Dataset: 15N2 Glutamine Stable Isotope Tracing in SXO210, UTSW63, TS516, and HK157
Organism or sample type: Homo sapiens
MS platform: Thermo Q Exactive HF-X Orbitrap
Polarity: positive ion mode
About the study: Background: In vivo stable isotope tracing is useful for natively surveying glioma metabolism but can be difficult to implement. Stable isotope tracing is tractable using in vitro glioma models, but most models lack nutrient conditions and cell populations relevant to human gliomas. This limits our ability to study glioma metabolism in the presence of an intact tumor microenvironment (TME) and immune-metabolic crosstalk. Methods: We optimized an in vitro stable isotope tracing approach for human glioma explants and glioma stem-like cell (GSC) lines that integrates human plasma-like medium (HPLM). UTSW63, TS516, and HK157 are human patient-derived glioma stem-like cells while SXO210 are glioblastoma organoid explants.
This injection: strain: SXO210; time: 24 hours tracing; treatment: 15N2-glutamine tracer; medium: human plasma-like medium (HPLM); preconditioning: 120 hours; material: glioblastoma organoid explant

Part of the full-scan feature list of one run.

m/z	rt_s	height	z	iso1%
104.116	437	5.2e5	-	-
84.064	437	1.8e5	-	-
81.045	437	1.3e5	-	-
198.974	437	8.7e4	-	-
239.148	437	5.4e4	-	-
316.079	437	4.3e4	-	-
295.102	438	2.3e5	-	-
170.096	438	5.3e4	-	-
502.372	440	1.2e5	-	-
322.077	440	9.9e4	-	-
372.103	440	6.6e4	-	-
82.053	440	6.4e4	-	-
172.133	440	6.3e4	-	-
182.084	440	5.7e4	-	-
239.105	440	5.4e4	-	-
122.084	441	3.6e5	-	-
122.074	441	8.1e4	-	-
122.088	441	7.9e4	-	-
123.084	442	9.6e5	-	-
122.057	442	2.4e5	-	-
419.314	442	1.2e5	-	-
222.055	442	1.0e5	-	-
87.044	442	1.0e5	-	-
371.112	442	9.2e4	-	-
159.076	442	7.2e4	-	-
206.102	442	6.9e4	-	-
101.060	442	4.5e4	-	-
171.112	443	7.2e5	-	-
228.195	443	1.5e5	-	-
125.107	443	8.7e4	-	-
231.023	443	7.3e4	-	-
160.096	443	6.3e4	-	-
398.850	443	6.3e4	-	-
297.158	443	5.4e4	-	-
385.128	444	7.6e5	-	-
90.091	444	5.7e5	-	-
198.089	444	2.6e5	-	-
152.047	444	1.5e5	-	-
100.112	444	1.3e5	-	-
166.053	444	1.3e5	-	-
117.102	444	7.7e4	-	-
200.058	444	6.8e4	-	-
186.033	444	6.7e4	-	-
207.017	444	5.9e4	-	-
291.117	444	4.9e4	-	-
249.123	444	4.8e4	-	-
112.087	445	1.3e6	-	-
194.102	445	4.7e5	-	-
113.034	445	2.4e5	-	-
136.061	445	1.9e5	-	-
320.873	445	1.1e5	-	-
172.152	445	9.6e4	-	-
146.081	445	9.0e4	-	-
123.079	445	6.9e4	-	-
228.089	445	5.4e4	-	-
144.102	445	4.7e4	-	-
130.159	445	4.5e4	-	-
126.102	446	2.8e5	-	-
74.060	446	2.0e5	-	-
122.056	446	2.0e5	-	-
72.081	446	1.4e5	-	-
174.087	446	1.2e5	-	-
88.021	446	1.1e5	-	-
118.089	446	1.1e5	-	-
95.024	446	7.2e4	-	-
278.902	446	5.7e4	-	-
179.063	446	5.1e4	-	-
260.906	446	5.1e4	-	-
171.112	448	1.1e6	1	7
252.144	448	5.6e5	-	-
122.084	448	3.7e5	-	-
89.071	448	1.4e5	-	-
148.096	448	1.1e5	-	-
176.091	448	9.6e4	-	-
263.073	448	9.3e4	-	-
122.089	448	8.3e4	-	-
284.133	448	7.2e4	-	-
72.044	448	7.1e4	-	-
122.092	448	5.6e4	-	-
337.887	448	5.5e4	-	-
296.102	448	4.4e4	-	-
208.117	448	4.3e4	-	-
146.980	449	5.4e5	-	-
125.071	449	4.5e5	-	-
116.070	449	4.1e5	-	-
250.050	449	3.2e5	-	-
164.091	449	2.8e5	-	-
96.922	449	1.1e5	-	-
122.086	449	1.1e5	-	-
104.017	449	9.0e4	-	-
159.113	449	7.6e4	-	-
203.052	449	4.8e4	-	-
247.139	450	2.4e5	-	-
166.107	450	2.3e5	-	-
262.201	450	2.2e5	-	-
137.045	450	1.3e5	-	-
430.088	450	1.3e5	-	-
405.198	450	9.1e4	-	-
110.071	450	7.8e4	-	-
266.172	450	7.3e4	-	-
